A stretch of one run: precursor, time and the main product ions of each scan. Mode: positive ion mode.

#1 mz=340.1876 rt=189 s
moz=340.188; int=100
moz=265.105; int=32
moz=338.171; int=18
moz=325.177; int=6
moz=266.105; int=5
moz=252.251; int=4
moz=159.082; int=4
moz=240.229; int=4
moz=101.060; int=4
moz=167.090; int=4
moz=242.107; int=4
moz=227.107; int=3
moz=241.185; int=3
moz=149.020; int=3
moz=237.137; int=3
moz=280.141; int=3
moz=338.136; int=3
moz=175.075; int=3

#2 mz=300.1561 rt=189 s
moz=300.157; int=100
moz=298.177; int=25
moz=121.103; int=20
moz=211.148; int=15
moz=162.970; int=14
moz=223.129; int=14
moz=179.105; int=13
moz=158.063; int=12
moz=109.063; int=12
moz=133.068; int=12
moz=233.121; int=11
moz=232.074; int=11
moz=155.086; int=10
moz=165.091; int=10
moz=257.148; int=10
moz=265.115; int=10
moz=130.041; int=10
moz=173.111; int=10

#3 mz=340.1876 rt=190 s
moz=340.188; int=100
moz=338.172; int=15
moz=181.123; int=3
moz=196.120; int=3
moz=107.085; int=3
moz=221.154; int=3
moz=300.174; int=2
moz=273.126; int=2
moz=183.142; int=2
moz=130.005; int=2
moz=153.066; int=2
moz=214.137; int=2
moz=244.049; int=2
moz=261.105; int=2
moz=278.102; int=2
moz=281.093; int=2
moz=127.035; int=2
moz=204.144; int=2

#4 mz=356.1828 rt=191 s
moz=356.184; int=100
moz=313.183; int=7
moz=298.138; int=6
moz=354.171; int=6
moz=135.077; int=5
moz=235.093; int=5
moz=109.098; int=5
moz=193.085; int=5
moz=101.066; int=4
moz=154.068; int=4
moz=150.141; int=4
moz=299.145; int=4
moz=279.891; int=4
moz=170.079; int=4
moz=325.169; int=4
moz=239.097; int=3
moz=339.148; int=3
moz=145.063; int=3

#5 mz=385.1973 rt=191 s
moz=305.135; int=100
moz=385.197; int=34
moz=306.140; int=33
moz=307.144; int=9
moz=323.164; int=9
moz=245.112; int=9
moz=193.108; int=8
moz=147.117; int=8
moz=283.180; int=8
moz=218.107; int=8
moz=328.206; int=7
moz=216.154; int=7
moz=210.072; int=7
moz=165.091; int=7
moz=375.189; int=7
moz=163.145; int=6
moz=296.170; int=6
moz=325.139; int=6

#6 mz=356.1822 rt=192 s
moz=356.182; int=100
moz=109.103; int=6
moz=193.082; int=6
moz=298.139; int=6
moz=338.168; int=6
moz=221.104; int=5
moz=203.177; int=5
moz=335.690; int=5
moz=98.974; int=4
moz=279.013; int=4
moz=313.175; int=4
moz=225.138; int=4
moz=297.142; int=4
moz=154.998; int=4
moz=239.128; int=4
moz=264.082; int=4
moz=287.100; int=4
moz=207.064; int=4

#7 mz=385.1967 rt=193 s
moz=305.136; int=100
moz=306.138; int=28
moz=181.123; int=7
moz=143.085; int=7
moz=315.162; int=7
moz=203.102; int=6
moz=307.141; int=5
moz=189.127; int=4
moz=281.101; int=4
moz=245.110; int=4
moz=212.118; int=4

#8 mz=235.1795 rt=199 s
moz=235.182; int=100
moz=105.069; int=26
moz=122.096; int=12
moz=202.136; int=12
moz=233.156; int=10
moz=217.156; int=7
moz=191.148; int=7
moz=159.078; int=6
moz=169.102; int=6
moz=180.074; int=6
moz=206.152; int=6
moz=198.144; int=6
moz=135.082; int=6
moz=211.006; int=6
moz=214.088; int=6
moz=136.086; int=5
moz=165.014; int=5
moz=106.075; int=5

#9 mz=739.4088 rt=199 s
moz=381.203; int=100
moz=382.209; int=32
moz=149.098; int=14
moz=739.411; int=10
moz=315.170; int=9
moz=151.074; int=8
moz=245.116; int=6
moz=737.367; int=6
moz=189.122; int=6
moz=227.108; int=6
moz=200.130; int=5
moz=218.116; int=5
moz=297.127; int=5
moz=339.215; int=5
moz=44.906; int=5
moz=147.076; int=5
moz=150.060; int=5
moz=229.076; int=5

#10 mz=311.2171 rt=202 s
moz=311.220; int=100
moz=309.148; int=22
moz=277.183; int=22
moz=199.086; int=17
moz=162.091; int=17
moz=125.094; int=17
moz=183.065; int=15
moz=309.216; int=14
moz=309.126; int=12
moz=143.009; int=11
moz=227.144; int=11
moz=147.038; int=11
moz=166.098; int=11
moz=153.096; int=10
moz=156.041; int=10
moz=181.101; int=10
moz=270.080; int=10
moz=215.143; int=10

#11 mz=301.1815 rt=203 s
moz=301.181; int=100
moz=299.183; int=55
moz=283.171; int=29
moz=162.972; int=20
moz=195.082; int=17
moz=240.990; int=16
moz=256.080; int=11
moz=235.153; int=11
moz=173.131; int=11
moz=163.107; int=9
moz=169.105; int=8
moz=147.084; int=8
moz=196.126; int=8
moz=147.117; int=7
moz=110.101; int=7
moz=292.122; int=7
moz=155.091; int=7
moz=221.189; int=7

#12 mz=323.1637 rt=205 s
moz=323.166; int=100
moz=266.191; int=43
moz=245.078; int=34
moz=296.196; int=20
moz=321.274; int=14
moz=321.166; int=13
moz=265.069; int=12
moz=321.232; int=11
moz=204.143; int=11
moz=133.100; int=11
moz=248.132; int=11
moz=267.193; int=11
moz=303.213; int=10
moz=168.112; int=10
moz=222.120; int=9
moz=145.066; int=9
moz=247.098; int=9
moz=144.130; int=8

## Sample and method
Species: Cyanobacteria
Mass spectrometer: maXis
Preparation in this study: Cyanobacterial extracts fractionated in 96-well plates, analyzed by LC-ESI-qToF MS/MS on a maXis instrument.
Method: LC-ESI-qToF MS/MS, maXis
Project: Cyanobacteria
